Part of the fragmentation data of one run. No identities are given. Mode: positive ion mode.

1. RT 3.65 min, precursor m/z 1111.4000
peak_mz	Relative
185.0891	49
443.1159	38
614.1815	54
621.1167	43
645.6334	47
821.1797	54
847.2556	40
933.3422	38
965.5456	40
1013.9878	40
1032.2958	43
1045.3202	52
1054.3391	47
1090.0247	73
1092.7358	42
1096.0320	76
1098.5031	57
1100.0365	165
1102.0592	109
1102.3667	94
1105.0513	111
1105.3757	221
1105.6877	47
1106.0548	74
1106.3624	169
1106.7092	52
1107.0333	158
1111.3857	1000

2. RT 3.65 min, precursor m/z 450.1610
peak_mz	Relative
104.1057	451
127.0397	318
136.0858	139
147.0462	143
157.0701	148
170.0277	291
210.0425	127
221.0245	139
221.1260	139
223.0536	148
245.1443	186
268.0854	139
269.1367	131
285.1943	156
294.1198	152
301.0743	177
349.0486	131
379.2042	139
385.1127	165
391.1164	1000
391.1765	262
392.1214	384
393.1994	156
395.2154	131
398.1058	203
406.2402	274
433.1884	181
450.1646	190

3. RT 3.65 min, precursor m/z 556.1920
peak_mz	Relative
105.0283	182
139.0761	285
175.1268	175
180.0910	190
210.1059	182
217.0643	182
220.0862	263
223.0632	190
262.1313	248
293.1152	175
322.2385	175
336.0806	190
355.0899	292
365.0890	299
366.1172	212
377.0863	197
381.0402	226
384.1747	175
406.6555	1000
408.0670	234
411.1071	453
437.4413	175
448.8297	182
465.0924	204
486.2453	190
494.1393	263
525.1927	285
538.3986	226

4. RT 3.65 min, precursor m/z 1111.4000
peak_mz	Relative
395.1159	90
434.1471	227
436.2219	93
599.2000	103
632.1569	83
649.2256	137
655.0950	80
740.0881	90
743.6954	130
752.1915	240
848.4002	183
952.1776	90
981.5827	80
1037.2563	113
1043.9968	227
1062.1040	87
1063.0995	166
1063.6910	93
1070.5959	150
1096.0321	160
1105.0383	293
1105.4230	166
1105.6827	213
1105.7316	117
1106.0328	147
1106.3739	150
1106.6840	83
1111.3834	1000

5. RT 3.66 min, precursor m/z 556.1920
peak_mz	Relative
128.0451	210
183.0675	210
183.1594	403
186.1008	476
193.1158	210
210.0686	234
222.1011	1000
276.1070	290
282.1191	298
285.1734	331
323.1248	395
325.1806	266
335.1518	210
348.0517	250
350.1533	226
382.0684	476
383.4198	250
385.1602	387
410.2644	379
432.1572	210
434.2263	258
456.3966	637
456.4123	540
468.2930	282
469.0855	210
506.1691	250
511.1977	339
513.2969	226

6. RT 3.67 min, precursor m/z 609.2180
peak_mz	Relative
118.0964	1000
124.0825	735
139.0708	530
172.1397	694
176.1427	694
190.1094	510
196.1306	490
259.9660	836
275.0672	530
284.1272	551
310.1902	694
335.0697	633
367.0701	551
369.1500	490
374.8144	551
378.1977	510
385.0664	694
396.0490	836
423.8510	530
431.2058	510
446.0951	796
447.1378	673
467.2774	836
511.2322	510
520.1046	673
521.5876	633
592.2475	694
592.3102	694

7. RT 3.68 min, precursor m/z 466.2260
peak_mz	Relative
111.0405	361
146.0999	500
147.1212	361
170.1148	445
210.1563	361
239.1317	639
255.1330	417
262.1140	486
268.2180	514
286.2172	458
304.2380	417
305.1000	472
316.1743	417
319.2357	500
325.9978	500
348.0774	625
352.2222	930
353.2194	570
360.1908	542
377.2126	778
378.1436	472
388.9442	389
394.2800	570
408.1108	667
422.1982	500
448.1588	1000
448.2282	583
449.2608	875

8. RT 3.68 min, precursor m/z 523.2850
peak_mz	Relative
118.0692	361
126.0877	300
133.0617	548
141.0813	382
177.0550	289
184.0743	560
189.0851	269
189.0919	341
212.0902	682
239.0891	341
252.0870	465
267.0870	393
277.0143	320
281.1181	310
306.1481	413
313.1053	640
315.1031	640
333.0806	589
334.0797	330
340.2440	434
341.2482	400
353.1097	454
366.1624	289
370.2011	310
392.2416	320
462.1684	485
466.1610	351
523.2881	1000

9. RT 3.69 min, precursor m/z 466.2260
peak_mz	Relative
114.0953	970
116.0704	373
118.0392	373
125.0284	1000
127.0440	702
147.1166	358
159.0791	448
168.0465	507
176.1081	388
182.1572	477
183.1209	358
184.0838	358
203.0294	373
222.0860	373
270.1096	388
296.1978	806
309.1816	403
314.2096	388
317.2043	373
323.2314	567
327.0530	358
336.0287	388
356.2566	492
394.2380	418
395.1546	373
412.2375	463
419.2988	463
423.1786	537

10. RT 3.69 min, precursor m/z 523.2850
peak_mz	Relative
104.1136	542
128.0734	472
132.0679	431
134.0611	375
153.0549	403
184.0702	639
193.1225	639
216.0485	986
219.0165	403
223.0629	597
237.1650	514
238.1109	639
251.1404	403
265.1275	500
280.0869	458
286.1382	625
364.4209	431
386.1569	375
395.2818	389
409.2869	806
424.2960	583
445.1779	625
453.2293	542
462.3304	375
464.2514	1000
479.1676	722
507.0729	375
507.3058	533

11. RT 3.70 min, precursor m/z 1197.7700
peak_mz	Relative
461.1735	222
798.3123	242
878.3068	252
906.7131	394
963.5018	232
981.7237	242
1013.0969	283
1029.8464	212
1122.7791	293
1126.0635	454
1138.2246	717
1142.8654	252
1146.3749	333
1148.4180	404
1149.0779	293
1149.3634	212
1158.0809	869
1158.3787	222
1172.4608	869
1182.7869	1000
1185.3895	242
1191.3831	263
1191.7671	525
1192.0486	394
1192.4027	466
1192.7225	464
1192.7706	242
1192.8839	283

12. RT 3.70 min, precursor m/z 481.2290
peak_mz	Relative
70.0639	379
99.0318	579
112.1106	410
116.0675	295
136.0717	452
140.0365	295
147.0496	389
184.1398	1000
187.0715	410
203.0672	305
253.1205	379
261.1163	347
265.0642	737
267.1124	632
283.1524	642
306.1922	305
332.0639	358
337.0897	347
339.0321	379
339.1057	547
342.0910	410
349.0682	316
435.1341	347
435.2317	347
438.2265	589
464.1683	337
464.2755	757
468.0919	400

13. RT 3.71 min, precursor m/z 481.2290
peak_mz	Relative
95.0244	329
100.1127	524
115.0779	512
127.0803	573
137.0961	329
172.1332	536
188.0356	378
197.1286	354
201.0605	646
212.1217	354
213.1302	975
214.1624	378
247.0065	329
268.1144	415
285.1085	610
291.1027	402
306.1282	732
313.0027	707
337.1247	463
353.2122	597
362.1961	634
368.1804	415
371.2668	1000
420.2241	683
447.1742	354
464.2356	914
464.2861	463
481.2235	616

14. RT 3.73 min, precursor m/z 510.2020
peak_mz	Relative
85.0311	289
97.0297	228
125.0789	329
213.1278	860
245.1187	289
281.0663	316
281.0828	584
299.0840	289
310.1211	329
316.2052	208
346.2502	208
355.0940	222
361.2182	490
364.1772	510
368.1749	262
381.1025	282
395.1635	416
403.1411	302
403.2257	248
412.1798	322
413.1719	651
414.1757	450
434.3097	242
451.2071	369
454.2549	248
466.2505	309
492.2182	1000
493.2260	383

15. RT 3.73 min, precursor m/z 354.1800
peak_mz	Relative
81.0756	507
114.0956	373
120.0669	547
136.0940	453
137.0607	427
151.0386	440
155.0964	667
161.0607	373
171.1142	413
172.0874	373
176.9630	400
199.1099	520
201.0520	514
203.0721	440
209.0884	373
227.1952	360
249.0620	493
250.0600	400
264.0981	800
265.1375	360
293.1800	827
294.1320	640
295.0794	453
295.8991	1000
296.1076	573
320.0777	947
337.1031	573
337.1220	587

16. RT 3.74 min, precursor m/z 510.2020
peak_mz	Relative
139.0634	344
169.1503	466
211.9759	317
213.1281	862
214.1344	347
251.1321	416
252.1484	683
281.0786	475
282.0856	436
300.0893	416
311.1058	614
313.0833	624
349.1077	386
366.1360	327
372.1239	693
381.1819	396
386.7141	1000
396.2276	465
396.2613	426
409.1314	357
410.0597	307
412.1764	456
413.1599	340
413.1721	607
451.1052	337
451.1978	792
465.3349	317
484.2324	307

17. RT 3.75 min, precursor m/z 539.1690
peak_mz	Relative
101.1221	465
134.0592	277
156.1336	277
192.0761	277
202.1194	277
213.1176	386
213.1259	287
215.1431	534
247.0679	386
251.0317	376
259.0511	425
292.1608	277
319.1266	287
320.1650	326
323.0636	297
350.3990	326
353.1417	425
359.2960	781
378.1505	633
381.6898	277
424.7580	277
439.2097	287
458.1159	297
498.9927	603
504.1906	326
521.3165	346
522.4003	297
539.1747	1000

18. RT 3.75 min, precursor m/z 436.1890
peak_mz	Relative
70.0706	464
111.0585	317
116.0666	317
120.9707	317
164.1142	1000
203.1141	415
216.0280	415
223.0870	622
225.1266	536
247.0763	366
252.0504	476
271.0780	524
277.0839	464
297.0542	500
315.1088	354
318.1847	366
323.0067	427
324.1189	342
339.1993	610
349.1900	488
363.1724	354
377.0681	378
383.7463	378
400.2249	464
403.1489	342
418.2047	354
418.2403	708
418.3020	342

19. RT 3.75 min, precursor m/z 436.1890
peak_mz	Relative
121.0632	407
121.0703	679
131.0370	370
139.0901	321
157.0705	1000
161.0715	741
167.0433	370
167.1131	346
195.1133	407
201.0247	333
210.1164	346
216.0361	506
233.1362	333
238.1121	593
263.1098	333
280.1556	445
289.0705	346
293.0987	370
301.1118	346
335.6857	358
349.0593	593
382.1950	593
392.2762	555
393.1254	827
407.2025	370
411.9912	457
419.0427	346
436.1936	871

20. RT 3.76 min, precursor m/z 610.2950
peak_mz	Relative
115.0994	336
122.0336	336
149.0593	403
199.1034	303
209.0562	328
209.0952	336
246.1420	345
284.0710	261
286.1637	277
295.0839	471
300.1640	252
329.1168	261
339.2736	244
345.0863	328
383.1981	252
393.1534	454
424.1911	252
478.2046	294
529.3171	328
532.2349	454
561.7739	311
574.2997	597
575.2958	832
592.3046	1000
593.2866	361
593.3040	725
601.8512	319
610.2866	355

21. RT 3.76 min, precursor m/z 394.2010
peak_mz	Relative
108.0424	35
129.1061	35
138.1266	45
147.0454	72
152.1077	35
172.0489	35
175.1543	40
201.1212	69
211.0950	53
226.1448	91
232.0586	50
235.1401	36
242.7551	52
266.0427	50
268.1201	65
291.0453	105
294.1059	43
294.2176	1000
295.2091	82
307.0554	45
335.1389	40
337.1539	39
349.1663	36
353.1214	36
358.2534	36
376.1525	40
377.1632	60
386.0430	36

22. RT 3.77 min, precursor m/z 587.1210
peak_mz	Relative
219.0951	595
231.1252	418
268.1739	342
283.1834	317
294.0836	367
295.0930	468
336.0766	342
372.1839	354
374.2116	380
411.2021	740
424.2018	443
427.0732	380
437.0910	544
442.3027	836
444.1285	481
456.2573	342
468.2426	430
480.1372	481
500.7202	519
522.3024	468
525.1475	430
539.1078	392
541.2397	722
544.3408	329
570.1262	1000
570.2269	519
585.1291	329
585.1536	532

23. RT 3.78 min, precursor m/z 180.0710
peak_mz	Relative
65.0385	175
77.0398	68
79.0241	82
79.0581	240
91.0552	125
92.0488	942
92.0549	379
93.0576	176
93.0691	57
94.0634	62
95.0444	70
98.9614	76
106.0667	340
107.0840	68
115.0523	245
115.0654	65
117.0556	106
117.0728	68
118.0659	321
119.0720	483
132.0796	196
133.0861	76
134.0961	1000
135.1067	169
152.0622	198
152.1084	149
153.0674	70
165.1342	47

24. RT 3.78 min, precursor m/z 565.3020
peak_mz	Relative
97.0371	294
112.1120	272
129.1026	272
170.0470	272
192.0776	283
226.1116	359
239.1103	304
244.1372	272
248.0682	369
256.1179	283
262.0537	272
284.0299	446
296.1011	446
306.1695	359
307.0323	380
313.0621	304
314.0837	446
329.0782	326
352.1867	304
358.6817	869
380.1166	348
395.0893	1000
428.1969	446
436.0836	413
452.1652	326
467.6560	369
503.2139	348
521.3586	326

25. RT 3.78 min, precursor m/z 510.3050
peak_mz	Relative
70.0720	126
107.0637	71
116.0686	150
141.1043	138
160.0664	78
169.0914	109
169.1018	402
186.1227	69
213.1225	1000
227.1785	367
261.1440	67
265.9900	67
272.1381	76
276.0002	69
281.1104	67
284.1597	190
289.1619	78
298.2171	195
345.2161	69
359.1269	86
362.1996	69
382.0182	76
386.8098	67
431.1873	71
438.2515	145
449.1646	67
451.2003	264
452.2005	131

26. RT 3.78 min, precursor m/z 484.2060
peak_mz	Relative
104.1112	356
114.0965	290
133.1077	98
149.0651	95
184.0747	1000
325.2319	78
327.1591	78
340.0984	89
340.2599	80
357.2959	138
359.1613	95
365.1388	78
380.0398	80
380.0683	115
382.2907	83
389.1898	89
424.1219	132
425.1486	164
431.2405	83
440.2570	147
449.2174	101
449.2754	80
455.1187	86
467.1704	78
467.1973	135
467.3746	80
468.1823	109
484.2064	129

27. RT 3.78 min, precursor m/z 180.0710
peak_mz	Relative
65.0396	146
77.0430	67
79.0556	33
91.0558	180
92.0501	1000
93.0533	46
93.0578	38
93.0654	49
93.0759	46
105.0719	52
106.0325	49
106.0641	110
107.0792	61
115.0534	242
116.0583	51
117.0608	31
117.0708	100
117.0854	64
118.0625	76
118.0700	104
119.0697	160
119.0783	124
120.0770	33
120.0831	39
132.0840	69
134.0953	685
134.1018	335
147.0751	31

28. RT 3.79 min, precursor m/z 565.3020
peak_mz	Relative
123.9402	296
137.0584	494
181.0869	407
226.1229	309
229.0552	296
230.0573	605
280.0042	309
297.1202	432
307.2571	469
313.0780	1000
339.1888	296
341.1455	333
352.1690	531
357.1833	321
391.0905	333
424.1392	346
428.1095	284
433.1036	284
442.9545	370
470.6898	358
486.1568	284
502.2283	494
503.2132	469
508.8312	284
519.0651	358
538.3036	383
556.6571	420
556.7404	309

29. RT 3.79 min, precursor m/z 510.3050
peak_mz	Relative
116.0606	39
116.0698	150
169.0921	95
195.1467	90
199.1762	74
211.1199	54
213.0354	50
213.1248	1000
214.1268	246
227.1655	44
227.1836	75
251.0415	57
265.1584	51
271.0867	54
298.2161	47
300.1113	44
302.1849	53
334.0923	45
347.1646	42
363.1529	41
381.0411	42
387.2171	41
420.7133	66
432.1280	63
438.2342	75
466.2157	40
467.3203	50
493.1836	41

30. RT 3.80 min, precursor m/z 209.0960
peak_mz	Relative
82.0342	67
84.9629	168
105.0509	148
106.0675	77
107.0465	69
111.0561	250
112.0463	314
114.0488	64
121.0695	84
121.0780	188
123.0546	119
132.0836	153
133.0542	79
139.0869	101
140.0137	69
140.0567	94
149.0668	353
149.0723	919
149.0841	146
153.0656	114
166.0671	131
166.0750	330
166.0847	250
167.0804	1000
167.0894	430
168.0866	89
181.0966	74
192.1036	104

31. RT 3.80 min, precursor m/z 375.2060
peak_mz	Relative
82.0403	378
100.1121	293
123.0512	293
124.0131	878
137.0596	305
146.1100	390
147.0664	390
156.0840	366
158.0831	390
187.0723	451
198.1145	549
208.1056	293
214.0184	512
223.1195	573
241.1084	451
244.1283	305
246.1228	500
259.1795	354
260.0720	329
265.1034	402
295.0606	329
296.1600	402
308.1072	414
312.2424	317
313.1949	732
317.1223	1000
357.2232	780
375.2022	515

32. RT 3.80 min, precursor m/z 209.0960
peak_mz	Relative
77.0357	132
84.9677	103
95.0573	63
98.0186	65
108.0423	58
111.0542	58
111.0620	177
112.0337	69
112.0432	89
112.0565	96
118.0741	85
121.0853	116
122.9449	54
128.0325	118
135.1235	112
139.0460	151
139.0533	107
139.0864	106
141.0722	67
149.0686	562
149.0929	67
149.1056	96
150.0387	112
153.0638	110
166.0710	454
166.0806	336
167.0803	1000
168.0864	74

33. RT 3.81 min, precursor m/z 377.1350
peak_mz	Relative
72.0898	66
91.0551	75
108.0979	64
148.0811	107
149.0581	120
151.0461	58
173.1434	58
200.0871	116
208.1477	101
216.0867	1000
216.0961	835
217.0850	137
217.0943	105
223.1055	68
225.1127	94
252.0477	64
255.0793	75
256.1264	98
265.1892	195
284.0483	84
302.1142	84
319.1642	84
345.1212	71
345.1440	98
346.1602	73
359.1004	101
359.1871	81
360.1988	88

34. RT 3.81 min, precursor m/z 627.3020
peak_mz	Relative
72.0787	394
137.0635	636
156.0331	576
180.1039	545
245.0779	500
272.1315	364
284.1692	364
320.1722	500
413.2362	470
447.1459	394
448.1265	439
455.0839	409
458.2776	470
467.1696	621
497.5876	879
503.2831	364
512.2446	409
514.1266	379
517.1550	712
518.6744	545
546.0330	364
566.2027	424
570.2452	364
582.1457	394
584.5057	394
596.2925	379
599.4771	1000
609.3638	439

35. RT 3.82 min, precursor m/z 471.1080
peak_mz	Relative
69.0314	409
114.0910	817
128.0676	441
140.0766	559
157.1135	624
166.1274	451
181.1084	484
196.1377	495
209.1242	376
210.1457	387
225.1062	430
229.1504	430
232.0747	430
241.1531	442
242.1657	409
295.0579	516
309.2192	409
323.2002	897
323.2108	645
331.1935	430
357.2913	376
366.1781	441
410.1067	484
428.1852	441
434.3286	387
453.2568	1000
453.2770	462
453.3393	957

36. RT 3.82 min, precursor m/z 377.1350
peak_mz	Relative
136.1001	59
139.0679	74
147.0385	43
161.0236	69
167.0713	49
199.0724	44
203.0809	76
209.0808	40
213.1702	44
216.0879	1000
217.1024	73
219.1009	43
222.9865	47
223.1474	50
230.1090	44
242.1112	41
264.0754	41
276.0060	57
278.1748	50
282.0396	71
300.0688	81
302.1104	64
306.2178	40
319.1690	188
320.1761	97
345.1307	145
345.1406	44
377.1325	57

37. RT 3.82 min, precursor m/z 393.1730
peak_mz	Relative
130.0639	366
135.0792	317
139.0726	341
140.0646	598
140.0723	329
149.0816	1000
167.0652	415
184.1220	500
188.0660	805
189.9977	695
196.1392	683
207.0709	488
211.1137	341
233.0161	427
245.1441	390
259.0657	585
276.2014	341
281.1223	353
298.1208	475
302.0870	451
312.1628	329
315.0533	402
316.1770	353
335.1496	317
347.1558	353
357.1024	329
362.1153	390
393.1716	451

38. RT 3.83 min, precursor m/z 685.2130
peak_mz	Relative
95.0679	109
116.0772	118
119.0527	126
147.0502	173
162.0254	135
171.0688	240
255.0724	130
257.1110	177
266.1546	177
349.1115	118
356.1275	152
367.1266	1000
368.1272	130
377.0333	114
394.2305	130
440.2136	219
441.0694	147
512.2238	177
523.1708	202
524.1689	109
529.1870	295
533.1706	160
539.2231	152
543.2107	143
623.1077	130
623.1567	109
628.7841	181
667.3181	160

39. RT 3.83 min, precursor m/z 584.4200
peak_mz	Relative
117.1496	354
131.0874	317
142.1288	293
151.0794	317
154.0981	305
175.1272	1000
196.1008	403
199.1061	415
221.1215	341
231.1027	354
245.1761	366
252.0430	805
305.0676	537
351.1120	659
358.2856	561
365.1885	415
408.1440	476
415.2017	317
419.1219	378
422.1176	329
429.1005	341
451.1665	524
456.0441	415
472.3681	366
485.1925	378
521.2272	317
538.1303	561
567.1719	671

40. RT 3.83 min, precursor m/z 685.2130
peak_mz	Relative
72.0456	348
171.1577	348
211.1564	390
268.1281	326
303.0700	337
349.1226	579
367.1197	463
367.1396	1000
368.1416	316
369.1481	369
371.2325	348
385.1472	621
411.1103	474
500.9842	590
507.3783	663
511.1917	474
523.1758	337
529.1890	348
544.1043	348
556.2589	379
571.5743	316
573.2105	390
587.3079	316
588.1274	316
618.1607	568
642.2376	348
649.2442	316
681.3578	358

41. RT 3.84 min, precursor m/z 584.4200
peak_mz	Relative
101.0812	1000
164.0795	638
173.0947	586
183.0465	586
206.0542	518
224.0650	466
226.1918	431
242.1557	880
246.0388	518
273.0635	569
283.1398	535
292.0926	655
303.1500	552
345.2268	518
346.0591	448
361.0648	448
374.1367	707
402.1126	604
410.2005	448
418.0582	552
422.1178	880
444.6797	604
504.2139	569
515.1299	500
530.0117	518
540.1696	466
550.3660	518
567.2612	569

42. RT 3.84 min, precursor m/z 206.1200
peak_mz	Relative
59.0154	49
77.0363	138
77.0442	162
79.0550	116
83.0912	65
83.9393	44
91.0523	69
93.0346	67
95.0532	44
100.1128	120
101.0439	47
107.0485	1000
107.0587	143
121.0278	129
122.0346	44
123.0558	51
124.0169	100
125.0746	45
133.0684	65
146.0748	60
147.0499	44
149.0264	198
150.0560	47
160.1113	71
164.0353	58
165.1123	67
175.9847	45
177.0176	45

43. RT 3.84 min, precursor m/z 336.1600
peak_mz	Relative
107.0586	295
111.0355	315
111.9925	409
115.1004	436
123.0451	235
124.0901	342
133.1096	289
150.1300	188
155.0841	544
157.1088	228
164.0797	315
175.1123	423
183.0842	476
202.1393	470
213.1113	275
219.0802	268
227.1815	221
230.1322	243
230.1420	324
235.1322	255
239.1895	221
241.2174	262
249.0629	221
250.0899	262
274.0737	242
301.1204	335
319.1786	1000
320.1933	268

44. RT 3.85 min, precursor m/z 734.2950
peak_mz	Relative
177.0557	67
214.1506	26
279.1383	17
309.1048	17
390.1888	31
404.1489	16
408.2078	21
410.2160	16
417.0902	19
429.1000	29
429.1855	19
452.1324	21
482.1540	29
483.1659	31
500.1641	18
506.1550	16
534.0355	19
544.2047	21
568.1524	18
572.1316	23
584.1890	16
634.2377	23
676.0874	16
689.1547	27
704.7642	22
713.1909	22
717.3105	27
734.3058	1000

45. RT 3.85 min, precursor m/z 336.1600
peak_mz	Relative
61.0242	243
85.0687	235
123.0519	326
135.1256	447
139.9647	303
141.0901	265
145.1017	462
148.0935	542
149.0930	364
154.0441	280
155.0842	288
168.1340	243
179.1127	250
208.0345	341
209.0737	561
213.1132	1000
213.1286	425
215.1984	280
227.1842	531
230.1482	794
231.1104	273
254.1382	318
266.1586	311
275.1128	250
278.1474	250
280.0563	288
289.2314	379
318.2129	394

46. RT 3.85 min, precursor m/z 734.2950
peak_mz	Relative
170.0779	36
177.0567	97
196.1273	23
232.1664	29
236.1645	38
238.0738	21
300.0577	36
309.1054	49
316.1119	38
323.2396	24
372.1147	30
433.1320	28
443.1360	23
472.2066	31
506.1421	39
536.1534	43
549.6310	26
553.0488	26
572.2858	36
603.1802	26
605.3039	27
668.2017	26
686.1793	31
687.2046	26
707.6375	35
716.2916	92
717.3102	28
734.2939	1000

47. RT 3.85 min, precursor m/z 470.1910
peak_mz	Relative
138.9657	154
156.0982	160
186.0944	148
239.1775	114
240.1869	114
241.1452	111
241.1642	214
251.1830	114
267.1776	1000
273.1304	214
284.1062	131
285.1771	111
285.1911	555
295.1725	234
309.2212	102
313.1784	727
313.1908	465
314.1756	108
331.1871	193
331.1966	503
340.2594	140
340.2822	208
341.2516	254
349.2013	157
349.2209	168
357.0781	217
428.1544	108
452.2079	108

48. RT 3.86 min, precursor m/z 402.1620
peak_mz	Relative
81.0747	351
139.0717	330
145.0703	415
147.0421	319
157.1456	308
160.0621	404
167.0907	1000
180.1427	319
191.1115	308
193.0522	308
218.0933	351
222.0727	425
227.1501	617
239.0782	734
248.0993	489
257.1204	330
297.9920	308
306.0240	319
310.1756	915
326.1368	564
338.1826	436
341.1701	319
341.1936	383
356.2264	351
384.1637	319
384.1825	511
385.1783	445
402.1672	393

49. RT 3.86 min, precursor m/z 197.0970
peak_mz	Relative
68.0537	67
81.0758	122
86.9811	56
91.0546	1000
91.0639	151
93.9859	65
95.0723	56
96.0763	56
96.0815	110
108.9973	85
109.0928	153
115.9995	591
119.0871	96
123.0479	99
124.1133	409
132.0229	56
133.1051	160
135.0980	63
136.1143	81
140.0597	366
147.0486	83
149.0243	247
152.1073	234
155.0088	81
164.0479	87
164.0562	147
177.0199	151
182.0894	56

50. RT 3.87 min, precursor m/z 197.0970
peak_mz	Relative
77.0379	35
79.0620	35
81.0716	43
85.9898	54
86.0706	32
91.0547	1000
93.9863	29
94.9967	66
97.0313	67
107.0943	40
112.0665	42
115.0534	33
116.0019	619
119.0807	29
120.9595	41
121.0300	42
123.0286	52
125.0178	76
137.0843	28
140.0638	46
145.9677	30
149.0182	36
152.1052	74
164.0411	36
177.0181	72
177.0280	39
182.0820	64
192.0408	96

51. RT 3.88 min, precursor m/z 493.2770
peak_mz	Relative
70.0644	589
148.0628	505
149.0663	515
180.0678	495
209.0803	400
213.1250	326
247.9764	253
252.1315	442
268.1190	442
285.1976	421
299.7022	263
306.0735	295
313.1819	305
321.0679	431
321.0919	368
331.0594	326
349.0428	389
371.1539	274
379.0831	263
379.2706	1000
389.2407	347
407.3714	284
411.0396	263
420.1680	579
453.2010	663
464.2582	263
467.1723	263
468.0415	316

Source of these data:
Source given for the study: cover crops
Preparation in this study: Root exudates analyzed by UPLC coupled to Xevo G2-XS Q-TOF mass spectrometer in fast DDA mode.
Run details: material: root exudate
Dataset: CoverCrop RootExudates LCMS/MS DDA
